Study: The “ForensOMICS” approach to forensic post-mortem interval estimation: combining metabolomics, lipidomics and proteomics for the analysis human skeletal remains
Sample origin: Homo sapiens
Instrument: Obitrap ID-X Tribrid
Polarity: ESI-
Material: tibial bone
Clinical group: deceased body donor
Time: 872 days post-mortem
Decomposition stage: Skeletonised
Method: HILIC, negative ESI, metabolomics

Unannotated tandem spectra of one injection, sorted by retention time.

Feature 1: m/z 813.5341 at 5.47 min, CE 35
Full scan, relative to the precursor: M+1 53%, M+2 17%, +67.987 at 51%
1. 93.033 118
2. 112.985 999
3. 410.690 276
4. 685.522 349

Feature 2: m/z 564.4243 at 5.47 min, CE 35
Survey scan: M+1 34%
1. 91.459 123
2. 93.611 136
3. 96.600 119
4. 108.064 112
5. 173.403 999
6. 173.412 311
7. 281.247 342
8. 531.872 123

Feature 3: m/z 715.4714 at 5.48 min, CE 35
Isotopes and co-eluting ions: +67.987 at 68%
1. 112.986 489
2. 227.980 280
3. 267.896 233
4. 281.248 479
5. 297.244 866
6. 376.955 233
7. 431.035 216
8. 647.489 999

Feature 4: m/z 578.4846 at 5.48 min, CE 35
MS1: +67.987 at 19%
1. 253.216 639
2. 254.219 535
3. 278.219 431
4. 279.232 328
5. 280.235 278
6. 282.250 557
7. 295.226 320
8. 296.230 452
9. 532.444 999
10. 578.482 310

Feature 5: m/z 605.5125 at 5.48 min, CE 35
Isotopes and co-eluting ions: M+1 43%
1. 100.933 455
2. 115.920 358
3. 158.975 442
4. 270.886 141
5. 281.247 660
6. 297.241 261
7. 307.263 242
8. 309.278 485
9. 323.257 448
10. 605.514 999

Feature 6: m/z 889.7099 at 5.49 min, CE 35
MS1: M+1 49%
1. 174.883 167
2. 235.932 164
3. 277.219 160
4. 281.247 320
5. 295.227 160
6. 311.222 370
7. 607.457 296
8. 656.222 185
9. 790.891 188
10. 889.711 999

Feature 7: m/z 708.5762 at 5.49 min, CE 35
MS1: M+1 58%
1. 94.903 777
2. 200.980 759
3. 222.261 711
4. 256.167 721
5. 271.151 729
6. 281.247 999
7. 371.961 714
8. 393.113 972
9. 520.907 759
10. 585.375 913

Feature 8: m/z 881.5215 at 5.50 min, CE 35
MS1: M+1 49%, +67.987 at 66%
1. 92.912 326
2. 112.985 999
3. 229.874 559
4. 335.096 574
5. 801.712 591

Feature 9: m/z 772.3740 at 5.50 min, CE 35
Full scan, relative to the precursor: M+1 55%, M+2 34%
1. 100.933 281
2. 115.920 258
3. 139.161 98
4. 158.974 469
5. 336.297 139
6. 462.284 542
7. 496.468 155
8. 594.382 999
9. 709.864 157
10. 726.478 638

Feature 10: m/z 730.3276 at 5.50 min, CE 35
1. 100.933 225
2. 115.921 144
3. 158.976 146
4. 247.278 134
5. 462.288 754
6. 552.339 607
7. 560.518 131
8. 594.386 530
9. 684.436 999
10. 691.522 127

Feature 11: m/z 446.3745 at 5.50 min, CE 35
1. 69.022 37
2. 112.985 151
3. 163.076 155
4. 263.862 46
5. 324.269 42
6. 380.865 49
7. 446.375 999

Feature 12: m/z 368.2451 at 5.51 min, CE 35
1. 63.994 95
2. 175.876 100
3. 199.045 282
4. 224.076 527
5. 263.096 97
6. 268.065 193
7. 296.097 620
8. 303.722 102
9. 324.092 999
10. 345.343 111

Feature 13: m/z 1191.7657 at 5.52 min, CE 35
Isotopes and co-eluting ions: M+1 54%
1. 111.975 134
2. 133.921 171
3. 173.918 184
4. 221.153 321
5. 305.811 236
6. 381.223 252
7. 599.139 258
8. 915.593 999
9. 969.601 506

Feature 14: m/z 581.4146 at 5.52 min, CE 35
1. 217.259 192
2. 235.198 175
3. 257.227 343
4. 279.232 558
5. 281.247 704
6. 282.251 999
7. 283.254 431
8. 297.242 325
9. 298.245 578
10. 299.247 432

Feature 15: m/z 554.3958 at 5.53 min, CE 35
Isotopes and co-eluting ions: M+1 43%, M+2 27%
1. 128.895 798
2. 139.905 802
3. 245.891 868
4. 301.812 999
5. 320.167 919
6. 408.068 856
7. 436.942 911
8. 514.483 937

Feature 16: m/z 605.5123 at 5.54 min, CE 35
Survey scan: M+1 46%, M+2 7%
1. 100.933 695
2. 115.920 431
3. 158.975 536
4. 281.247 616
5. 295.226 260
6. 297.242 449
7. 307.263 551
8. 309.278 413
9. 323.258 370
10. 605.514 999

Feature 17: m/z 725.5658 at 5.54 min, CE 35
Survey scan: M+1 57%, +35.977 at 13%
1. 98.970 240
2. 113.892 205
3. 343.411 246
4. 407.285 246
5. 446.378 999
6. 543.758 241
7. 554.884 220

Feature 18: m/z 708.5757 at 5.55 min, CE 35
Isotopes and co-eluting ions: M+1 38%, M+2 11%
1. 155.151 352
2. 193.851 374
3. 281.249 999
4. 504.529 388
5. 635.619 406

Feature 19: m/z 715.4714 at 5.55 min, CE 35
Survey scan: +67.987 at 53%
1. 84.890 611
2. 112.986 659
3. 211.829 636
4. 241.927 566
5. 265.765 623
6. 281.248 999
7. 297.244 897
8. 341.357 718
9. 400.675 606
10. 647.485 980

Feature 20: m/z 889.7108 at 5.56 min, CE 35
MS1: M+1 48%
1. 188.982 202
2. 279.231 254
3. 281.247 478
4. 295.227 272
5. 311.221 214
6. 312.080 211
7. 433.070 231
8. 577.481 254
9. 609.214 222
10. 889.711 999

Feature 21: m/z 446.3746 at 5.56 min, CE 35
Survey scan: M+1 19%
1. 68.995 54
2. 88.076 27
3. 112.985 137
4. 163.075 194
5. 191.174 29
6. 250.780 31
7. 320.146 39
8. 358.408 33
9. 446.374 999

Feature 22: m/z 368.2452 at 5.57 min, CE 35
1. 72.978 128
2. 139.846 126
3. 156.998 238
4. 183.050 252
5. 199.045 209
6. 224.076 408
7. 248.094 139
8. 264.035 185
9. 296.097 737
10. 324.092 999

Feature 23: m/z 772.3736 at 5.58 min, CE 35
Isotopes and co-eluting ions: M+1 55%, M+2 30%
1. 100.933 879
2. 115.920 476
3. 158.975 427
4. 178.876 202
5. 187.105 244
6. 314.744 251
7. 462.285 788
8. 594.381 999
9. 704.537 315
10. 726.478 625

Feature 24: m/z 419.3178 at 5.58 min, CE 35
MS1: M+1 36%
1. 89.024 999
2. 106.096 248
3. 148.957 344
4. 151.909 261
5. 338.025 321
6. 357.283 545
7. 395.911 268

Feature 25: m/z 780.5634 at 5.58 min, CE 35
1. 118.031 184
2. 135.010 183
3. 140.094 211
4. 160.067 206
5. 227.199 232
6. 344.312 263
7. 533.464 331
8. 721.547 999
9. 743.250 276
10. 767.193 293

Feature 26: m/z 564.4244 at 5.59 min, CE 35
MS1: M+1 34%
1. 118.084 190
2. 128.876 177
3. 220.204 178
4. 236.164 299
5. 281.247 999
6. 309.875 189
7. 387.326 182
8. 405.337 306
9. 432.344 247
10. 518.419 243

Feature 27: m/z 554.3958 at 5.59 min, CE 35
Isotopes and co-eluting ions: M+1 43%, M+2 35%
1. 147.263 165
2. 147.298 246
3. 147.307 545
4. 147.317 554
5. 147.326 221
6. 147.334 249
7. 171.453 151
8. 173.400 215
9. 173.409 999
10. 408.162 149

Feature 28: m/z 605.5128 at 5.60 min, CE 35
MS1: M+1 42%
1. 100.933 643
2. 115.920 457
3. 158.975 999
4. 281.248 257
5. 295.227 338
6. 297.242 232
7. 307.263 222
8. 309.278 508
9. 323.257 249
10. 605.513 645

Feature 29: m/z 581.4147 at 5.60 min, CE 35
1. 174.127 321
2. 202.030 326
3. 279.232 999
4. 282.252 425
5. 298.245 390
6. 301.215 460
7. 331.817 325
8. 366.351 305
9. 530.905 358
10. 536.555 441

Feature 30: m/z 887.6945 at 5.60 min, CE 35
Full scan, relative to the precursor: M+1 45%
1. 196.197 543
2. 281.248 936
3. 290.149 587
4. 318.046 651
5. 449.419 596
6. 593.027 631
7. 610.600 717
8. 625.167 679
9. 773.552 625
10. 887.690 999

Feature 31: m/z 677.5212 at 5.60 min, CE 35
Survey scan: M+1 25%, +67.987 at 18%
1. 105.078 86
2. 140.011 216
3. 192.153 75
4. 227.865 77
5. 230.035 83
6. 253.158 80
7. 306.213 90
8. 572.584 77
9. 623.134 74
10. 677.522 999

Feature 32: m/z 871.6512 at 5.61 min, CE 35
1. 168.042 102
2. 187.964 78
3. 188.184 75
4. 220.983 78
5. 270.873 91
6. 279.231 89
7. 532.965 92
8. 609.902 101
9. 698.708 91
10. 811.630 999

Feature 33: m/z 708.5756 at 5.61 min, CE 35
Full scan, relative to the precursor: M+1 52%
1. 230.798 456
2. 281.249 999
3. 377.163 514
4. 699.502 434

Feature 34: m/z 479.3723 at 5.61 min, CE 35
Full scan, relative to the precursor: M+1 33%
1. 71.095 158
2. 84.968 187
3. 108.021 510
4. 110.095 178
5. 165.091 999
6. 192.146 166
7. 212.093 184
8. 278.310 196
9. 435.383 368
10. 479.373 782

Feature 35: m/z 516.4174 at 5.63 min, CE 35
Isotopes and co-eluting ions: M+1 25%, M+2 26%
1. 88.596 78
2. 88.715 87
3. 107.811 108
4. 122.321 98
5. 173.407 999
6. 182.450 91
7. 293.881 85
8. 345.710 92
9. 468.722 84

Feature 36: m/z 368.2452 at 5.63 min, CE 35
1. 66.018 120
2. 179.923 112
3. 205.224 119
4. 224.076 552
5. 249.108 116
6. 263.884 117
7. 296.097 529
8. 324.092 999
9. 328.265 121

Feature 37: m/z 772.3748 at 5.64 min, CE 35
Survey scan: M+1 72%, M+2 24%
1. 100.933 677
2. 158.974 829
3. 248.910 209
4. 265.714 214
5. 269.265 199
6. 462.284 999
7. 475.817 207
8. 594.380 747
9. 612.465 236
10. 726.478 767

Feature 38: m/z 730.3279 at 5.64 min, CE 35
1. 100.933 205
2. 115.921 214
3. 157.038 131
4. 158.976 556
5. 462.288 817
6. 552.338 999
7. 594.385 631
8. 647.559 127
9. 684.436 938
10. 685.115 144

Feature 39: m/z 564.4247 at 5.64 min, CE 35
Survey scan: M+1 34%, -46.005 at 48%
1. 115.920 659
2. 185.121 565
3. 281.248 999
4. 386.660 634
5. 400.235 584
6. 546.493 652

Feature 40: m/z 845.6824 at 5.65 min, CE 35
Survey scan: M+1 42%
1. 123.911 211
2. 124.900 193
3. 177.985 255
4. 192.174 243
5. 197.048 289
6. 198.775 267
7. 444.885 316
8. 591.455 299
9. 626.873 336
10. 845.683 999

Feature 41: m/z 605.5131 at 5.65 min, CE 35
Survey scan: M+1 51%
1. 100.933 732
2. 115.920 550
3. 158.975 860
4. 280.235 299
5. 281.248 221
6. 295.226 484
7. 309.278 961
8. 323.259 310
9. 559.463 471
10. 605.513 999

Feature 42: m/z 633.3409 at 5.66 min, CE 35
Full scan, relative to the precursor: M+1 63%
1. 216.838 911
2. 293.123 973
3. 304.100 882
4. 359.125 940
5. 430.311 880
6. 631.613 999

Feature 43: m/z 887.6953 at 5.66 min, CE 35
1. 113.141 345
2. 281.247 618
3. 311.221 514
4. 397.984 447
5. 887.694 999

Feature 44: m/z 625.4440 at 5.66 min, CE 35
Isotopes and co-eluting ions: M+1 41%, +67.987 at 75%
1. 236.104 352
2. 277.215 715
3. 279.232 999
4. 281.247 983
5. 297.242 388
6. 383.299 275
7. 504.329 242
8. 518.731 251
9. 579.497 869
10. 625.443 782

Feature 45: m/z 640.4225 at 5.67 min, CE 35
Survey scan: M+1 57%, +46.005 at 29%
1. 93.062 226
2. 100.933 999
3. 115.920 754
4. 158.975 876
5. 188.837 237
6. 200.852 202
7. 211.986 242
8. 262.005 224
9. 313.858 218
10. 472.902 229

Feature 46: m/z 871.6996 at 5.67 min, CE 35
1. 182.790 299
2. 211.014 276
3. 297.241 349
4. 302.370 283
5. 392.748 290
6. 468.283 309
7. 468.942 320
8. 523.141 292
9. 811.630 999
10. 871.698 965

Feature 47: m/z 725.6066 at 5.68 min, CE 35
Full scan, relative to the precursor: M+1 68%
1. 145.905 133
2. 164.923 129
3. 167.914 128
4. 183.864 138
5. 220.974 142
6. 446.378 929
7. 725.612 999

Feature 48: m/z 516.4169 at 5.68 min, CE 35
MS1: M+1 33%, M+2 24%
1. 97.854 810
2. 106.938 829
3. 413.378 841
4. 516.420 999

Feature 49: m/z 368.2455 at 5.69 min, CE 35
1. 146.185 101
2. 167.867 94
3. 199.045 197
4. 224.075 442
5. 251.998 125
6. 258.075 112
7. 268.066 157
8. 296.096 343
9. 310.301 90
10. 324.092 999

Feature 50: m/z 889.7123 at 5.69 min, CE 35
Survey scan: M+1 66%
1. 277.216 537
2. 279.232 932
3. 295.225 278
4. 311.220 212
5. 557.456 571
6. 577.482 205
7. 634.544 212
8. 813.506 219
9. 874.513 207
10. 889.710 999

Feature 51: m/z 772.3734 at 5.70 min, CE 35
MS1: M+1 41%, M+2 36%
1. 100.933 482
2. 115.920 477
3. 158.974 799
4. 347.420 180
5. 385.995 181
6. 462.284 728
7. 475.499 186
8. 585.046 187
9. 594.380 999
10. 726.477 734

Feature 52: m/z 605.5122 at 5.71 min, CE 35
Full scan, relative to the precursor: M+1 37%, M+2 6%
1. 100.933 999
2. 115.920 357
3. 158.975 708
4. 277.216 255
5. 279.232 484
6. 280.235 540
7. 295.226 687
8. 309.279 893
9. 559.461 573
10. 605.512 713

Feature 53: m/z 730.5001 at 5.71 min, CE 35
1. 100.934 283
2. 115.921 191
3. 158.976 281
4. 255.233 154
5. 267.234 553
6. 462.288 994
7. 552.339 882
8. 594.385 613
9. 684.436 999
10. 730.506 566

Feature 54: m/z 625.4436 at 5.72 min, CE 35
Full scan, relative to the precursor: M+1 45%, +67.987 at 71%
1. 100.933 249
2. 277.216 350
3. 279.232 887
4. 281.247 304
5. 297.242 155
6. 315.061 251
7. 557.458 238
8. 579.253 352
9. 579.499 245
10. 625.443 999

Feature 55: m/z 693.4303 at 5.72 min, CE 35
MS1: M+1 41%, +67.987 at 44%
1. 112.985 737
2. 255.227 350
3. 279.232 815
4. 279.728 294
5. 299.312 266
6. 388.253 277
7. 461.303 298
8. 625.442 999
9. 647.334 397
10. 647.532 590

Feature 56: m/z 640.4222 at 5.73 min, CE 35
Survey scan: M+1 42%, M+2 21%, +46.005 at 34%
1. 91.991 309
2. 100.933 539
3. 115.920 449
4. 120.994 258
5. 158.975 999
6. 167.905 270
7. 359.884 254
8. 372.448 290
9. 373.994 274
10. 541.079 293

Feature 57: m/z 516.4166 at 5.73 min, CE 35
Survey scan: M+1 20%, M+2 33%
1. 90.898 999
2. 98.934 862
3. 100.999 806
4. 209.208 847
5. 326.134 917
6. 335.412 902
7. 395.699 778
8. 476.174 967

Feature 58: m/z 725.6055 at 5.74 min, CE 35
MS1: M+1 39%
1. 89.875 118
2. 194.208 122
3. 194.802 114
4. 198.981 118
5. 279.232 155
6. 342.113 118
7. 446.378 710
8. 514.022 139
9. 532.325 114
10. 725.611 999

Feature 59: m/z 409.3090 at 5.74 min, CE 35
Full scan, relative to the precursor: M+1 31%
1. 74.976 41
2. 111.885 39
3. 221.179 41
4. 409.309 999

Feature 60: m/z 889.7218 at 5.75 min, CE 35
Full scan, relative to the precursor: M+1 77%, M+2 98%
1. 277.216 257
2. 279.231 999
3. 281.248 116
4. 295.226 183
5. 311.221 188
6. 376.877 118
7. 409.034 106
8. 557.456 706
9. 607.451 130
10. 889.710 387

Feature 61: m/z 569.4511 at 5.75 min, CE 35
1. 242.815 77
2. 358.947 79
3. 391.232 999
4. 406.865 102
5. 414.676 80
6. 414.719 86
7. 423.758 77
8. 523.329 481
9. 537.977 90

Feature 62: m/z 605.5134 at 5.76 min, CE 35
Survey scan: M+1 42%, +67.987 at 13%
1. 100.933 635
2. 115.920 292
3. 158.975 551
4. 278.220 291
5. 279.232 599
6. 280.235 917
7. 295.226 851
8. 309.279 999
9. 559.463 845
10. 605.513 679

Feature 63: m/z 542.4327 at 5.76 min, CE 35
1. 89.897 819
2. 91.875 898
3. 158.974 937
4. 319.094 845
5. 453.073 933
6. 474.929 999
7. 522.392 908

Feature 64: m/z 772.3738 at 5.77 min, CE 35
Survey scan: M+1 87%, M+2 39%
1. 100.933 478
2. 115.920 251
3. 158.974 404
4. 199.158 165
5. 226.203 161
6. 434.516 186
7. 462.285 863
8. 594.381 999
9. 632.823 211
10. 726.480 765

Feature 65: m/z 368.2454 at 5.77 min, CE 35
1. 183.050 293
2. 199.044 321
3. 208.894 170
4. 224.076 618
5. 235.193 252
6. 252.107 203
7. 296.096 603
8. 324.091 999

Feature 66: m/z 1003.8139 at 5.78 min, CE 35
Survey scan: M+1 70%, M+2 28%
1. 252.066 155
2. 277.215 236
3. 279.232 999
4. 288.230 154
5. 295.225 174
6. 557.413 152
7. 557.456 607
8. 624.556 170
9. 626.038 185
10. 819.755 155

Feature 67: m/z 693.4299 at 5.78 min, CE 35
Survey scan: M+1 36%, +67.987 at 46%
1. 112.985 563
2. 179.052 197
3. 235.245 232
4. 277.215 308
5. 279.231 801
6. 460.060 225
7. 619.763 263
8. 625.443 999
9. 647.335 241
10. 647.531 577

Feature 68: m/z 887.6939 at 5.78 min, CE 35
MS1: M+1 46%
1. 198.829 288
2. 224.836 271
3. 228.101 274
4. 281.247 999
5. 293.211 575
6. 374.219 320
7. 506.259 329
8. 605.440 506
9. 644.015 363
10. 887.694 895

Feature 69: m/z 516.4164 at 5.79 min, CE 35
1. 174.955 961
2. 201.166 830
3. 252.766 881
4. 430.874 967
5. 486.883 999

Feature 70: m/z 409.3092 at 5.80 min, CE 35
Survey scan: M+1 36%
1. 84.921 33
2. 114.907 33
3. 191.989 34
4. 333.658 33
5. 365.664 37
6. 409.309 999

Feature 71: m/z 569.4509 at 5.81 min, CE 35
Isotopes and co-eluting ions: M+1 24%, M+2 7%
1. 98.039 66
2. 104.873 100
3. 134.031 61
4. 147.980 67
5. 391.232 999
6. 440.347 67
7. 505.151 75
8. 523.329 399

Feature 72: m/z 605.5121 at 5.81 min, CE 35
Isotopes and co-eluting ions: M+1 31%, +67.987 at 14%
1. 100.933 633
2. 158.975 615
3. 278.219 242
4. 279.232 354
5. 280.235 752
6. 281.238 424
7. 295.227 716
8. 309.278 913
9. 559.463 999
10. 605.513 637

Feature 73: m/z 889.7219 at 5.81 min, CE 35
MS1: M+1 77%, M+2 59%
1. 277.216 371
2. 279.231 999
3. 281.247 177
4. 295.226 222
5. 311.221 224
6. 406.327 168
7. 535.367 179
8. 557.455 523
9. 688.611 155
10. 889.712 473

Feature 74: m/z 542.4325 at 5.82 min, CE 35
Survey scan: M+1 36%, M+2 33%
1. 231.854 826
2. 250.883 999
3. 303.117 882
4. 372.215 798

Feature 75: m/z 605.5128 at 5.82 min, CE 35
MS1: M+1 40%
1. 82.019 95
2. 144.916 115
3. 185.177 88
4. 230.230 102
5. 279.231 145
6. 281.247 999
7. 325.273 565
8. 331.844 115
9. 343.284 168
10. 463.930 110

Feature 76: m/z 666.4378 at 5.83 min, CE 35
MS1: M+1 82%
1. 100.933 999
2. 115.920 744
3. 129.902 293
4. 158.089 291
5. 158.975 910
6. 173.196 323
7. 350.171 331
8. 390.435 340
9. 493.842 357
10. 509.757 358

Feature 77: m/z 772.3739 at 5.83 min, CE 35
1. 100.933 480
2. 115.920 207
3. 158.974 467
4. 172.964 178
5. 207.781 187
6. 429.443 206
7. 462.285 780
8. 525.792 225
9. 594.381 999
10. 726.479 614

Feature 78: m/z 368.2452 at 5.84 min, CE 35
1. 61.918 115
2. 117.140 109
3. 199.045 284
4. 224.076 382
5. 254.050 137
6. 296.097 380
7. 324.092 999

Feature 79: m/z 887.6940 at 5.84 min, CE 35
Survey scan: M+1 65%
1. 224.269 432
2. 243.228 502
3. 281.247 929
4. 293.211 999
5. 311.221 713
6. 365.194 411
7. 401.326 457
8. 605.442 722
9. 761.260 527
10. 887.697 964

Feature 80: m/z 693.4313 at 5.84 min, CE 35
1. 100.933 811
2. 112.985 486
3. 119.129 331
4. 158.974 928
5. 277.216 376
6. 279.231 999
7. 625.443 672
8. 629.522 456
9. 647.533 845
10. 675.753 420

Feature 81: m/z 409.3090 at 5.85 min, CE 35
1. 216.004 121
2. 231.241 132
3. 233.206 112
4. 394.073 135
5. 409.309 999

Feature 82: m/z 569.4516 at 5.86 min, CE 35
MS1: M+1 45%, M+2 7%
1. 102.956 77
2. 129.120 68
3. 168.077 72
4. 369.974 70
5. 391.233 999
6. 469.705 78
7. 523.329 363

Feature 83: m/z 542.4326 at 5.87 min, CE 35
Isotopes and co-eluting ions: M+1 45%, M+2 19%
1. 75.572 95
2. 124.091 110
3. 130.211 119
4. 138.904 97
5. 173.407 999
6. 455.266 106

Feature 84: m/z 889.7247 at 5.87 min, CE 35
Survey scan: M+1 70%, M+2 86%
1. 277.216 323
2. 279.231 999
3. 281.247 188
4. 295.226 225
5. 295.265 109
6. 311.221 108
7. 318.781 97
8. 557.455 399
9. 570.018 111
10. 720.484 109

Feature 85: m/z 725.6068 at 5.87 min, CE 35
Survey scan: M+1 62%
1. 87.086 149
2. 110.869 135
3. 141.850 143
4. 217.179 137
5. 220.845 158
6. 357.215 153
7. 446.377 742
8. 639.987 142
9. 681.625 160
10. 725.612 999

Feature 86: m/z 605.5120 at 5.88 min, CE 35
1. 100.933 580
2. 115.920 369
3. 158.975 551
4. 278.219 390
5. 279.231 750
6. 280.235 999
7. 281.238 551
8. 309.278 694
9. 559.463 682
10. 605.511 581

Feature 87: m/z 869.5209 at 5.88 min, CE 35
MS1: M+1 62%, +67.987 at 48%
1. 112.985 999
2. 164.081 375
3. 196.855 379
4. 204.818 403
5. 221.227 380
6. 360.688 475
7. 407.489 424
8. 435.845 490
9. 527.714 523
10. 619.798 506

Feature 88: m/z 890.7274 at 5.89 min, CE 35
1. 93.887 235
2. 117.896 329
3. 122.157 423
4. 279.232 999
5. 281.248 612
6. 297.241 533
7. 301.039 424
8. 311.220 688
9. 663.112 494
10. 820.916 517

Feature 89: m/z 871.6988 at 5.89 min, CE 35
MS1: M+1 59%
1. 193.188 106
2. 242.270 109
3. 281.247 215
4. 295.226 199
5. 297.241 202
6. 311.221 107
7. 390.037 113
8. 469.145 115
9. 657.894 139
10. 871.699 999

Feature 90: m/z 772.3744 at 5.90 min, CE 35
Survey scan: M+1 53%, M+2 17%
1. 100.933 263
2. 115.920 200
3. 158.974 381
4. 462.285 752
5. 551.494 146
6. 594.381 999
7. 631.725 136
8. 704.702 151
9. 726.477 516
10. 757.170 136

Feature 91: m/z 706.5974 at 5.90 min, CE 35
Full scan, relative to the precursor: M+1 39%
1. 133.927 149
2. 141.838 140
3. 193.016 155
4. 194.111 136
5. 241.746 164
6. 660.596 999

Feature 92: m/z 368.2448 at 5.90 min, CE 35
1. 118.017 148
2. 130.992 139
3. 179.018 144
4. 181.034 134
5. 199.045 287
6. 224.076 486
7. 251.998 189
8. 264.034 158
9. 296.097 516
10. 324.092 999

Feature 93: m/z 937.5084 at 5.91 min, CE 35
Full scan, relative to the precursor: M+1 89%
1. 112.985 847
2. 228.970 684
3. 248.958 765
4. 275.946 711
5. 391.028 693
6. 589.607 741
7. 736.579 912
8. 766.854 819
9. 804.990 764
10. 834.866 999

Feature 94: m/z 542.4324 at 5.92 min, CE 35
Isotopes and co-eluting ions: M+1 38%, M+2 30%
1. 89.986 807
2. 127.085 999
3. 131.940 979
4. 185.896 683
5. 197.176 809
6. 372.756 769

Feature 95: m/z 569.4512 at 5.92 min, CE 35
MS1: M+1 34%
1. 122.147 69
2. 248.864 82
3. 391.233 999
4. 401.802 74
5. 403.365 63
6. 470.497 72
7. 497.741 66
8. 523.330 501

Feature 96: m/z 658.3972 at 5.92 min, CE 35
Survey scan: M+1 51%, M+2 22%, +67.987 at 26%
1. 92.857 123
2. 122.164 174
3. 139.850 152
4. 286.925 130
5. 352.262 139
6. 377.236 211
7. 480.296 391
8. 481.300 330
9. 482.296 908
10. 614.393 999

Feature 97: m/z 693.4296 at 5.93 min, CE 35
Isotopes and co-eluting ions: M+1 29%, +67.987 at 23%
1. 100.933 338
2. 112.985 670
3. 257.986 283
4. 258.219 314
5. 277.216 255
6. 279.231 684
7. 496.740 256
8. 625.443 999
9. 629.522 352
10. 647.334 461

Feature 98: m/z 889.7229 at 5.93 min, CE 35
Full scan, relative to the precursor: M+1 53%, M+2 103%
1. 217.838 132
2. 235.161 138
3. 277.216 515
4. 279.231 999
5. 281.248 169
6. 295.226 204
7. 514.705 142
8. 557.454 143
9. 698.427 139
10. 842.411 171

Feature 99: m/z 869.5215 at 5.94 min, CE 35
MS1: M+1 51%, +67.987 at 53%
1. 112.985 999
2. 197.088 387
3. 205.928 419
4. 207.996 411
5. 222.790 417
6. 244.279 443
7. 351.173 516
8. 538.210 537
9. 566.296 525
10. 648.247 537

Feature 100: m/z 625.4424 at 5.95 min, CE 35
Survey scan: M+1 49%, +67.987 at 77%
1. 236.879 102
2. 277.216 236
3. 279.232 922
4. 283.263 104
5. 293.175 129
6. 315.060 153
7. 447.158 234
8. 557.458 160
9. 579.255 166
10. 625.443 999
